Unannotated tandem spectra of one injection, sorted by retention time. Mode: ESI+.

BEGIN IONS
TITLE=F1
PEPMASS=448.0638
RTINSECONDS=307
134.0604 11
161.0284 5
165.9766 6
172.0819 3
194.0093 100
195.0147 7
196.0051 8
200.1072 13
201.1049 4
255.0640 5
281.0782 36
282.0738 6
283.0780 6
448.0654 29
END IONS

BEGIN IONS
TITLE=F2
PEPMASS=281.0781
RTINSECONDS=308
85.0607 17
120.0733 19
124.0357 17
124.9889 16
134.0572 23
157.0979 16
161.0592 16
167.0726 22
192.1388 21
207.1031 22
212.1069 35
234.0756 23
271.1047 19
281.0813 100
END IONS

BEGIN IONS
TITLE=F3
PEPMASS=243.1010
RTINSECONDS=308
115.0498 10
131.0494 58
159.0438 36
160.0458 10
173.0598 26
175.0377 14
187.0392 26
188.0698 16
189.0536 100
190.0580 12
201.0538 20
210.0692 10
213.0538 11
243.1026 69
END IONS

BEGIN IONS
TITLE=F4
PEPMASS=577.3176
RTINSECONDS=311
134.0593 20
168.0790 19
181.0885 100
182.0943 18
196.1123 91
197.1127 25
224.1053 21
238.1633 24
259.1674 19
266.1553 66
284.1636 36
287.1258 17
349.1395 27
577.3193 89
END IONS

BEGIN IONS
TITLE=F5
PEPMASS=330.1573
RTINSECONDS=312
203.0369 9
240.0730 13
259.0968 21
271.0970 6
272.1017 7
273.0922 9
274.0686 10
286.1185 8
298.1131 10
299.0779 9
302.0642 27
328.1217 11
328.1633 35
330.1591 100
END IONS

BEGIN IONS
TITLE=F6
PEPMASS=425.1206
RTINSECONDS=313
395.0745 32
396.0771 6
410.0978 8
411.1026 2
423.1562 2
425.1221 100
END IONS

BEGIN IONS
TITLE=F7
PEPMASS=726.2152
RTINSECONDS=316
302.1034 8
326.1364 3
365.0980 30
366.0977 5
383.1492 11
384.1534 5
395.0732 18
396.0734 5
410.0940 14
423.1583 4
425.1203 100
426.1264 23
427.1256 4
END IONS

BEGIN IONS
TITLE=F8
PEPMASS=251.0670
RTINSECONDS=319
99.0428 1
134.0594 1
251.0674 100
END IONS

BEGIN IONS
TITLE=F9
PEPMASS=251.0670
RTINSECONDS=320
134.0595 6
135.0631 2
152.0677 2
251.0679 100
END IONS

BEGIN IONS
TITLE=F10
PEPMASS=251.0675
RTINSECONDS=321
134.0614 2
251.0681 100
END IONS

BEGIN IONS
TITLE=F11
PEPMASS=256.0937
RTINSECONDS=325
128.0632 13
161.0595 12
201.0529 38
202.0868 24
203.0347 21
205.0505 17
213.0507 12
217.0480 29
226.0618 14
227.0687 36
229.0478 100
243.0613 13
244.0721 19
256.0953 23
END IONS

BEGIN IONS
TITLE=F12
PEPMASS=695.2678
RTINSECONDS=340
323.1467 100
324.1494 14
365.0638 17
366.0669 5
380.0854 8
395.1099 67
396.1158 16
405.1305 3
441.1151 3
END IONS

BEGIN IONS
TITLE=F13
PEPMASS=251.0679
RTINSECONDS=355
87.0426 2
91.0559 3
95.0865 3
119.0475 2
121.1050 3
131.0654 3
180.0479 3
191.1445 3
195.0582 3
205.1244 3
208.1118 3
229.0943 4
249.1790 3
251.0689 100
END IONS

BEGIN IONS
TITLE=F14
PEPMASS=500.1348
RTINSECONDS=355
189.0542 17
201.0414 9
203.0715 5
229.0841 19
244.0607 39
245.0657 5
258.0760 8
259.0968 15
272.0551 44
273.0615 25
454.1242 5
482.1237 8
483.1814 10
500.1359 100
END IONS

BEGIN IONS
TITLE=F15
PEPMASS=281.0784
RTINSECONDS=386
83.0845 6
109.0699 5
134.0595 19
153.0575 4
180.0804 5
189.0503 7
220.1349 6
221.1221 5
236.1350 6
238.1263 5
266.1204 8
271.7232 4
274.7146 4
281.0797 100
END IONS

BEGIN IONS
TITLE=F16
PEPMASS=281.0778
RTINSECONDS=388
122.0543 6
131.0895 6
195.0647 6
210.0917 6
220.1306 9
234.1217 13
235.1361 16
236.1400 7
253.1363 6
258.0807 6
266.1691 7
270.0923 6
272.0844 10
281.0803 100
END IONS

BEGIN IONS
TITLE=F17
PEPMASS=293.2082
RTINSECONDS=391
131.0857 2
190.1206 3
205.1604 3
226.0748 2
229.0857 3
250.0574 2
251.0696 49
252.0721 12
269.0772 10
270.0823 3
272.0659 3
275.1955 2
290.0784 2
293.2102 100
END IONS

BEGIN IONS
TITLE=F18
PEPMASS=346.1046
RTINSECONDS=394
81.0324 7
187.0371 5
189.0599 4
192.0780 4
242.1162 11
245.1188 31
246.1176 5
307.0889 5
314.1447 8
322.1069 14
325.1052 4
332.0201 6
333.0294 5
346.1068 100
END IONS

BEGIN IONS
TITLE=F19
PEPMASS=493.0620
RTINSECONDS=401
251.0172 9
252.0197 2
265.0298 22
266.0330 4
269.1547 1
471.0723 1
472.0873 1
491.0992 1
493.0625 100
END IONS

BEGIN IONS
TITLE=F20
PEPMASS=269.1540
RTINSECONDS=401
131.0236 1
167.0462 4
173.0218 3
176.1326 1
187.0013 1
189.0202 2
190.9927 1
229.0052 5
229.0434 2
250.0766 1
250.1075 3
252.1227 2
256.0264 1
269.1554 100
END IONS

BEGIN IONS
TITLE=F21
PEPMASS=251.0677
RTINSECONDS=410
79.0537 3
121.0990 4
123.0771 5
148.0231 6
177.0879 4
179.1455 4
184.1108 4
199.0259 3
201.0488 4
202.0712 3
206.0966 4
209.0441 3
249.1883 4
251.0690 100
END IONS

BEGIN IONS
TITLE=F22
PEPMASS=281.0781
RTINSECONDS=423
95.0860 5
109.1022 7
156.0811 11
172.1063 6
181.0901 7
223.0423 7
234.1272 8
235.1339 13
236.1382 8
241.0646 6
244.0995 6
260.0982 5
264.1372 11
281.0796 100
END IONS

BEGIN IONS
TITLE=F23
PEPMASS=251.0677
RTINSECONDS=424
144.0804 7
155.0623 8
175.0767 9
193.0578 7
195.0649 28
205.1917 7
214.0192 9
219.0624 22
231.1024 12
232.1030 23
234.1274 16
235.1340 20
249.1132 53
251.0684 100
END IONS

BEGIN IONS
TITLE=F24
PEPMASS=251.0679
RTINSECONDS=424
105.0311 18
111.0792 44
135.0416 19
168.0821 21
177.0514 22
186.0933 25
195.0798 18
196.1167 18
201.0515 30
202.0570 16
231.0982 42
232.1005 22
249.1126 100
251.0687 100
END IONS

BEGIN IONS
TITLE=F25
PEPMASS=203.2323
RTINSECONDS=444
81.0906 10
93.0929 7
95.1093 25
105.0972 7
109.1292 23
119.1162 15
121.1325 14
123.1479 11
133.1349 13
135.1515 7
147.1545 26
149.1716 14
161.1736 10
203.2322 100
END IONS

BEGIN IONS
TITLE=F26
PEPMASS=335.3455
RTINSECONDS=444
79.0749 6
81.0909 17
93.0943 8
95.1097 10
109.1293 8
121.1312 5
123.1492 6
131.1189 4
135.1515 4
137.1305 4
141.0576 4
261.2885 5
323.2693 4
335.3458 100
END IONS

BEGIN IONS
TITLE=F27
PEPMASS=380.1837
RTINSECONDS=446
134.0587 2
172.0772 1
176.0699 2
224.1057 10
225.1090 2
226.0851 15
227.0883 3
256.1325 47
257.1373 7
278.1168 2
313.1430 4
380.1846 100
END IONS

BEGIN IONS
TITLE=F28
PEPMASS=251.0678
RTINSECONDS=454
79.0546 7
141.0228 8
151.0741 5
169.0834 5
177.0410 8
181.0255 6
194.0948 9
196.1059 6
219.1143 6
220.1119 6
221.1230 5
234.1360 11
235.1355 7
251.0695 100
END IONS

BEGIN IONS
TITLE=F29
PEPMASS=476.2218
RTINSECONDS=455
224.1399 7
229.0849 9
236.1468 9
246.1273 6
251.0671 56
269.0779 8
342.1102 26
343.1142 6
354.1120 10
405.1318 6
406.1387 6
418.1457 6
420.1607 20
476.2223 100
END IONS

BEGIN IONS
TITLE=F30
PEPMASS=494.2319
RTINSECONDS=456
208.1115 30
213.0539 24
238.1584 54
239.2371 28
241.0857 21
257.0803 32
266.1552 100
268.1654 26
313.2730 52
331.2857 26
422.1758 55
476.2228 51
478.2341 28
494.2346 40
END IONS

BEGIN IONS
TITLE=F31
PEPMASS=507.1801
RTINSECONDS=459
168.0790 8
208.1118 11
223.1352 7
238.1589 22
255.1016 12
264.0984 9
264.1378 13
265.0836 100
266.0860 25
266.1537 88
267.1577 17
281.0771 7
313.1442 8
507.1801 66
END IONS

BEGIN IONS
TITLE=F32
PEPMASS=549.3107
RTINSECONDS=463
131.0480 17
181.0874 31
189.0536 90
196.1112 37
203.0722 24
248.1414 38
255.1007 16
266.1535 100
267.1553 35
283.1337 38
485.1939 40
486.1992 39
507.1820 18
549.3099 25
END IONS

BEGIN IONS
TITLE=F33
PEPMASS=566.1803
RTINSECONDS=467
226.1208 4
250.1621 4
283.0469 6
288.0866 9
308.0520 7
310.1101 5
313.1435 6
319.1323 3
322.0673 3
323.0787 8
335.1250 5
338.0996 16
376.1544 3
566.1804 100
END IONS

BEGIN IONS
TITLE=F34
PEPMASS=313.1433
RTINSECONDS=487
175.0376 9
187.0354 6
214.0571 7
215.0331 17
215.0722 8
229.0834 8
257.0784 45
258.0822 9
271.0959 11
286.0811 6
289.0710 7
311.1218 9
311.1436 7
313.1444 100
END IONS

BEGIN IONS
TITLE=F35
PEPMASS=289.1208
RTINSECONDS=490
118.0641 3
173.0699 3
219.0899 36
220.0958 7
229.0852 9
231.0909 5
232.1002 23
247.0854 38
248.0937 100
249.0963 17
251.0678 4
259.0894 4
273.0672 4
289.1199 57
END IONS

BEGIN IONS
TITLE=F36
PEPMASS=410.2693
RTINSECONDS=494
86.0225 6
107.0492 3
121.0278 20
164.0706 14
165.0728 2
180.0655 72
181.0685 8
248.1309 7
342.2071 6
364.1452 3
410.2698 100
END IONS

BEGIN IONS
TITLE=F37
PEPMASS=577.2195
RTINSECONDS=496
134.0618 8
251.0692 40
252.0730 11
269.0775 9
321.2368 9
345.2389 10
346.2430 18
349.1412 100
350.1450 24
367.1543 11
477.0848 7
530.1323 8
547.1194 5
548.1668 12
END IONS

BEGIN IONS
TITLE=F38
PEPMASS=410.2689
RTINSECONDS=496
86.0235 7
121.0275 20
121.1007 2
161.1328 3
162.0568 3
164.0703 14
180.0654 72
181.0674 9
248.1272 6
342.2092 3
410.2690 100
END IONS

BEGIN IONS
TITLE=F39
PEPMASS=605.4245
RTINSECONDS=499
125.0568 1
189.0531 3
243.1717 3
281.0818 2
338.1087 1
344.2289 1
345.2413 5
346.2452 2
349.1440 10
365.1353 23
366.1387 6
505.1644 14
506.1661 4
605.4245 100
END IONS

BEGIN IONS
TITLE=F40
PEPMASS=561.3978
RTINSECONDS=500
134.0587 3
177.1287 2
181.0873 4
196.1119 2
234.1302 2
245.0640 2
251.0697 2
282.1507 2
289.1440 2
336.1334 2
419.1832 3
493.1234 2
559.2251 2
561.3988 100
END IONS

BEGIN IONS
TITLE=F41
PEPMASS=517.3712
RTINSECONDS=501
189.0553 6
229.0464 7
245.0784 4
252.1357 8
259.0957 30
260.0991 6
275.0876 4
293.0425 4
340.1180 8
349.0995 6
351.1234 4
404.1295 3
451.1699 5
517.3692 100
END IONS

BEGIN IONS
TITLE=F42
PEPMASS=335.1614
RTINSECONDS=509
97.9884 8
121.0997 7
141.0209 12
153.0934 5
180.0970 6
220.1198 7
234.1330 6
239.1801 5
276.1564 6
291.9955 6
299.1171 6
333.2266 5
333.2520 6
335.1649 100
END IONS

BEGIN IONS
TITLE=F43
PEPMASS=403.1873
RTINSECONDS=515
129.0159 11
185.0805 5
245.0786 8
319.0945 9
334.1194 55
335.1236 94
336.1238 15
337.0974 4
339.0479 6
351.0865 5
353.1352 4
393.1239 5
401.2786 6
403.1895 100
END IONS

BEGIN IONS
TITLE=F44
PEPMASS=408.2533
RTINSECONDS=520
107.0494 8
121.0276 100
122.0284 5
137.0245 4
164.0680 9
165.0701 3
180.0649 40
182.0428 4
187.0719 6
189.0877 4
246.1139 16
248.1274 14
342.2037 6
408.2570 38
END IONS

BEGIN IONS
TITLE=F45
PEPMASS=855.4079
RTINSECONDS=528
403.1876 100
404.1931 27
405.1977 5
475.2096 52
476.2122 15
595.3958 13
596.3986 4
END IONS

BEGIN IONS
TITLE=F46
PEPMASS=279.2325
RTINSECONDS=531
81.0696 72
82.0730 6
83.0847 7
93.0695 8
95.0851 54
97.0996 9
109.1008 51
110.1050 7
123.1170 34
137.1342 9
145.1017 8
149.1328 8
261.2202 14
279.2339 100
END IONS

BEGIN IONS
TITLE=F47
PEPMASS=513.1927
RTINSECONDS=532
129.0898 4
225.0541 8
226.0617 4
227.0688 21
228.0739 4
245.0804 18
246.0824 5
251.0669 4
259.0440 27
260.0486 6
329.1411 3
411.1238 40
412.1279 7
513.1926 100
END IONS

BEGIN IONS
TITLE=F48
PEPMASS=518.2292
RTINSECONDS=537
180.0656 1
229.0812 2
250.1599 3
255.0641 1
259.0958 4
340.1178 3
409.1214 2
453.1886 7
454.1978 1
462.1683 4
499.3396 1
515.2310 1
515.3611 2
518.2303 100
END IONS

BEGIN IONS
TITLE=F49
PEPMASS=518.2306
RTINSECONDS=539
135.0427 10
180.0672 21
250.1568 11
257.0846 16
259.0952 74
260.1003 13
271.0884 13
313.1428 30
340.1138 16
342.2059 17
357.1303 16
515.2901 10
516.2982 10
518.2286 100
END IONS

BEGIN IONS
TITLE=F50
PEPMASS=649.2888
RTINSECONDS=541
121.0273 16
181.0877 16
214.1218 21
266.1538 31
280.1686 19
310.0676 19
310.1065 67
338.1024 81
339.1030 24
340.1178 62
341.1208 14
603.2443 27
604.2513 15
649.2892 100
END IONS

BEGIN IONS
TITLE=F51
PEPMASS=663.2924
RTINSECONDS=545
163.1450 4
265.0838 4
267.0648 8
313.2728 8
314.2790 4
324.1247 9
334.1136 9
335.1255 14
345.2362 12
403.1878 49
404.1926 10
645.2904 5
661.2297 4
663.2925 100
END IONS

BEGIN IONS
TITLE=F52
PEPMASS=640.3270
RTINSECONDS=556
121.0278 26
150.0543 11
166.0493 100
175.0370 20
203.0697 80
204.0729 8
257.0800 10
271.0953 8
313.1434 44
314.1476 11
381.2062 15
396.2532 90
397.2589 25
640.3278 67
END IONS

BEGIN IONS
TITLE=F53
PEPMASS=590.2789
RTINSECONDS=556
86.0960 8
181.0873 9
234.1317 8
250.1612 39
260.1436 10
266.1521 11
316.2115 20
341.1204 20
381.2052 13
411.3617 100
412.3654 41
413.3735 9
488.1957 10
488.6847 17
END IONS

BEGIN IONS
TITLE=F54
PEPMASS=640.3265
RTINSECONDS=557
121.0280 21
150.0546 13
161.1320 8
166.0494 100
175.0381 14
187.0401 7
203.0699 66
234.1107 7
313.1411 12
328.1904 9
396.2539 85
397.2555 26
440.2440 11
640.3256 55
END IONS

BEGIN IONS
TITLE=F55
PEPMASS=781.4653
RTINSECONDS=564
334.1172 4
401.2664 100
402.2698 26
403.1882 12
403.2741 3
END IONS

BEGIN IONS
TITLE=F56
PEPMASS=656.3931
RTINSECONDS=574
181.0883 25
182.0960 8
196.1114 23
212.1066 8
214.1228 27
266.1551 11
284.1661 27
285.1668 8
302.1760 22
306.1458 38
373.2350 28
374.2388 12
403.1896 9
656.3943 100
END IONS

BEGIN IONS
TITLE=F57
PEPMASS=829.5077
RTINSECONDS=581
213.0576 2
234.1266 2
250.1579 1
251.1593 1
259.0967 2
333.2033 3
428.2273 3
507.4069 3
519.2933 10
520.2934 2
551.2806 6
552.2907 3
827.5106 4
829.5083 100
END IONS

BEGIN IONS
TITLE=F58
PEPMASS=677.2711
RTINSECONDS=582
257.0819 4
299.0875 4
313.1451 8
314.1464 3
325.1512 3
349.1442 11
381.2080 6
402.1793 3
403.1883 100
404.1925 26
405.2108 3
409.1904 4
675.4855 3
677.2729 46
END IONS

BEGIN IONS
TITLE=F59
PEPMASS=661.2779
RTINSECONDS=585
142.0642 5
198.1273 9
259.0980 7
281.0781 11
288.0850 5
308.1601 15
309.1678 5
373.2346 12
374.2435 4
403.1891 100
404.1930 38
658.4067 31
659.4154 16
661.2748 6
END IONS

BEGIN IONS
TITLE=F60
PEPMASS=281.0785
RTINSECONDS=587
86.0648 7
97.1018 7
121.0998 7
125.1297 5
136.9281 14
146.0278 8
171.1143 8
223.0944 11
225.2352 10
238.0456 6
240.0584 9
243.1053 6
265.2471 10
281.0801 100
END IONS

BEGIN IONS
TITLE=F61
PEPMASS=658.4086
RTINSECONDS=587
308.1613 20
373.2366 35
403.1879 45
404.1918 16
427.2255 56
428.2178 32
497.2517 26
523.2395 21
583.2596 17
611.2505 100
612.2529 37
613.3058 49
656.3936 26
658.4073 86
END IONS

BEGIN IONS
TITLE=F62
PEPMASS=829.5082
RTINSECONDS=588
235.1365 3
243.0842 3
259.1071 3
423.2362 3
427.2240 67
428.2284 17
519.2991 6
520.2896 5
551.2821 9
593.2798 5
825.4700 7
826.4769 10
827.4951 9
829.5078 100
END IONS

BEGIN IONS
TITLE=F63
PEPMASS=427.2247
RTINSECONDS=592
123.0787 4
213.0535 4
229.0465 4
257.0803 12
292.0921 4
297.1164 4
313.1421 37
314.1488 13
325.0981 5
340.1133 4
381.2052 21
382.2093 4
425.3749 4
427.2238 100
END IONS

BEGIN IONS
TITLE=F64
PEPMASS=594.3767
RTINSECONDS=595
331.2116 3
349.1411 3
403.1852 3
410.7514 3
431.1861 3
445.1949 4
460.2303 5
461.2276 4
524.3400 2
533.2544 9
534.2567 3
580.3808 5
591.2756 3
594.3764 100
END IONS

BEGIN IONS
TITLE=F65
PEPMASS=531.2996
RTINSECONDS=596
181.0869 6
196.1108 15
220.1105 16
234.1266 21
235.1334 20
250.1584 100
251.1631 15
252.1742 39
387.1834 14
443.2477 19
444.2491 8
445.2621 15
515.3068 9
531.3012 24
END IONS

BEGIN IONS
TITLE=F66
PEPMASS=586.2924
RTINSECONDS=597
239.0735 2
259.0966 2
319.0926 3
327.1568 6
334.1162 15
335.1245 15
336.1253 4
340.1193 2
403.1895 4
466.3346 4
516.2120 2
517.2148 2
583.3670 2
586.2916 100
END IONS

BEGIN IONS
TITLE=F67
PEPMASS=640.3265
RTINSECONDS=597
121.0281 38
166.0494 59
198.1284 16
203.0689 43
259.0952 12
313.1400 37
328.1888 16
379.2535 20
396.2524 100
397.2552 22
398.2572 12
637.3035 32
638.3026 32
640.3264 48
END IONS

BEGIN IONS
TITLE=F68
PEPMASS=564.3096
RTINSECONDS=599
168.0787 9
184.1141 11
215.0647 7
219.1367 6
229.0867 9
236.1074 9
243.0950 6
245.0769 7
257.0796 15
272.0521 7
287.1258 20
313.1445 100
314.1498 12
564.3123 56
END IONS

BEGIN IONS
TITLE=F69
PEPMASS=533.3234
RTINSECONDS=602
181.0870 10
196.1120 24
250.1599 43
251.1593 11
252.1743 100
253.1784 14
313.1438 32
419.2208 15
433.2037 11
434.2421 17
435.2503 23
447.2176 27
507.2762 24
533.3218 19
END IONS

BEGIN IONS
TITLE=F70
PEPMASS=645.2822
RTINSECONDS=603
255.0668 9
265.0825 48
266.0853 12
310.0713 6
310.1072 49
335.1235 7
338.1008 20
340.1174 12
403.2808 19
576.2081 9
577.2203 14
578.2188 6
625.4377 9
645.2818 100
END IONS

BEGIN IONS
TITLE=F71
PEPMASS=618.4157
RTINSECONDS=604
168.0804 10
181.0869 34
182.0943 10
184.1125 8
195.1036 7
196.1128 51
226.1228 16
236.1467 12
238.1585 32
248.1424 14
266.1548 100
267.1628 11
326.1365 9
354.1360 17
END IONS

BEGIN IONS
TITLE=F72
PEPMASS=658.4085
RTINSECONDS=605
181.0882 14
196.1109 21
214.1234 26
266.1538 14
284.1662 22
302.1742 17
306.1470 35
375.2513 21
403.1895 8
419.2184 21
609.2389 7
655.2747 31
656.2775 11
658.4096 100
END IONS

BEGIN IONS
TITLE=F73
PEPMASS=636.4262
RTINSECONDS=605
121.0277 10
168.0817 22
181.0871 46
182.0953 13
196.1107 100
197.1141 18
224.1056 9
238.1586 13
248.1424 9
266.1536 77
267.1577 22
284.1641 32
285.1660 12
553.2596 11
END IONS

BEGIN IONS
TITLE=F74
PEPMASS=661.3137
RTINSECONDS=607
181.0892 2
196.1132 2
265.0832 9
351.1579 24
352.1600 6
381.2114 3
387.1921 2
403.1874 2
419.2196 67
420.2248 21
421.2240 3
661.3134 100
END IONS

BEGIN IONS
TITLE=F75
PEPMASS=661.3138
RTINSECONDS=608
181.0891 7
196.1128 5
265.0839 6
306.1454 4
351.1581 23
375.2506 17
376.2572 6
403.1871 8
419.2193 52
420.2245 14
421.2187 5
658.4114 28
659.4047 10
661.3130 100
END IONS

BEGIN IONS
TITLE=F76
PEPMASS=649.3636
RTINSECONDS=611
105.0326 32
166.0482 3
254.1176 100
255.1195 15
396.2538 5
END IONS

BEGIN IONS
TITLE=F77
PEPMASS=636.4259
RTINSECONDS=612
168.0819 13
181.0887 55
182.0925 9
196.1114 100
197.1162 13
198.1253 8
224.1071 8
238.1599 16
243.1026 12
248.1403 10
266.1539 75
267.1572 14
284.1635 34
285.1644 6
END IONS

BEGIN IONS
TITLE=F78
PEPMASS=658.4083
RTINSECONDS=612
135.1176 6
181.0869 12
196.1120 27
214.1232 6
238.1615 6
251.0684 6
302.1761 7
306.1516 29
335.1292 6
375.2502 25
376.2531 8
403.1828 11
500.1757 9
658.4092 100
END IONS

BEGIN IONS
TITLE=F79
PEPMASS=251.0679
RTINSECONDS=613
110.9744 13
180.0789 15
193.0888 16
195.0624 22
195.1021 15
197.1197 14
206.0925 18
206.1264 53
215.1294 100
216.1407 23
224.1381 14
234.1310 27
235.1332 36
251.0700 90
END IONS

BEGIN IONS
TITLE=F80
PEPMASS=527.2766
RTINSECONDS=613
159.0455 3
161.1315 6
175.0364 2
189.0543 4
206.0964 3
267.0983 3
323.1602 2
365.1396 13
366.1362 5
367.1423 4
425.2069 21
426.2130 9
525.3511 3
527.2768 100
END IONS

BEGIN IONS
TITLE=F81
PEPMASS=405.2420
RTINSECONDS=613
120.0438 24
189.0518 33
203.0701 14
213.0897 10
243.1006 14
244.1104 26
257.0800 16
281.1218 9
299.1305 10
334.1137 45
335.1228 24
373.2158 16
403.1886 71
405.2423 100
END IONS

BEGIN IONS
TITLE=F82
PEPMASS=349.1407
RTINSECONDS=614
109.0573 3
116.0679 4
135.0813 3
179.1428 5
189.0620 4
212.1411 4
213.0469 5
223.1321 3
228.0633 4
245.0789 5
292.1629 3
334.2421 4
336.0899 4
349.1425 100
END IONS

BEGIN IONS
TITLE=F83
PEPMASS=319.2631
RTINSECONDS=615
97.0614 17
147.0791 19
147.1196 25
207.1350 28
214.0627 21
223.1675 14
227.0690 17
238.1448 13
259.0968 34
260.0981 14
281.0796 100
299.0897 23
301.2495 22
319.2675 77
END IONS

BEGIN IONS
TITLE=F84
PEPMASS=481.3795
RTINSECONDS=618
203.0385 1
213.0574 1
251.0693 8
252.0730 4
252.1765 1
269.0792 2
290.0267 1
295.1343 1
467.2224 1
476.2763 2
478.3340 2
479.2675 2
479.3498 13
481.3728 100
END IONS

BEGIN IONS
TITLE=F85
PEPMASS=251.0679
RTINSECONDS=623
113.0580 19
125.0564 22
180.0833 43
181.0870 22
185.0641 18
193.0858 23
204.0893 25
210.0452 20
220.1165 19
234.1238 74
235.1344 46
236.1286 19
241.9122 25
251.0697 100
END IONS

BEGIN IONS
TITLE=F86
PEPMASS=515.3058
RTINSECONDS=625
120.0428 4
204.1022 4
206.0926 4
220.1119 12
234.1266 20
235.1316 16
250.1582 100
251.1644 17
259.0976 6
284.1460 3
END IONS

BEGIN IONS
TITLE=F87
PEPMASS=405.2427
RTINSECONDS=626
211.0754 4
226.0989 2
227.0722 5
228.0762 4
243.0532 3
243.1017 17
244.1067 2
255.1004 2
334.1183 5
335.1253 9
336.1314 3
373.2063 2
403.1936 10
405.2427 100
END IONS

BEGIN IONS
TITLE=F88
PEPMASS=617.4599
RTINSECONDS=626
81.0700 1
196.1141 2
218.1214 1
224.1062 1
267.0651 2
272.0522 1
377.2623 2
381.2064 5
382.2060 2
514.2468 1
614.2413 2
614.4707 2
615.4147 3
617.4601 100
END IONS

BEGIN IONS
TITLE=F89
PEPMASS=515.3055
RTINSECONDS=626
120.0433 5
194.0980 4
204.1030 4
208.1080 4
220.1117 15
234.1252 16
235.1336 11
250.1581 100
251.1631 16
259.0970 11
266.1552 6
268.1709 4
515.3132 6
END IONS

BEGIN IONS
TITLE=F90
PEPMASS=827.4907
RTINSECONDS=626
228.1316 5
250.1584 9
259.0966 10
331.2098 5
425.2058 5
450.7329 5
451.1944 5
519.2936 7
531.2631 5
549.2626 7
809.4756 10
809.5345 5
825.4135 6
827.4930 100
END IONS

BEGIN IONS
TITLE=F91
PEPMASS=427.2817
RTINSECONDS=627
81.0705 5
95.0871 4
125.0567 4
149.1346 5
161.1346 4
287.2374 5
325.2147 100
326.2159 17
327.2205 5
407.3670 6
425.2179 4
425.3368 7
425.3751 12
427.2835 19
END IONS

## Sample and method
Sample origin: Citrus sinensis
Acquired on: maXis 4G
Preparation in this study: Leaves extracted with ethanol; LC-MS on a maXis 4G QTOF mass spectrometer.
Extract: ethanol
Material: leaf
Method: maXis 4G LC-MS
Data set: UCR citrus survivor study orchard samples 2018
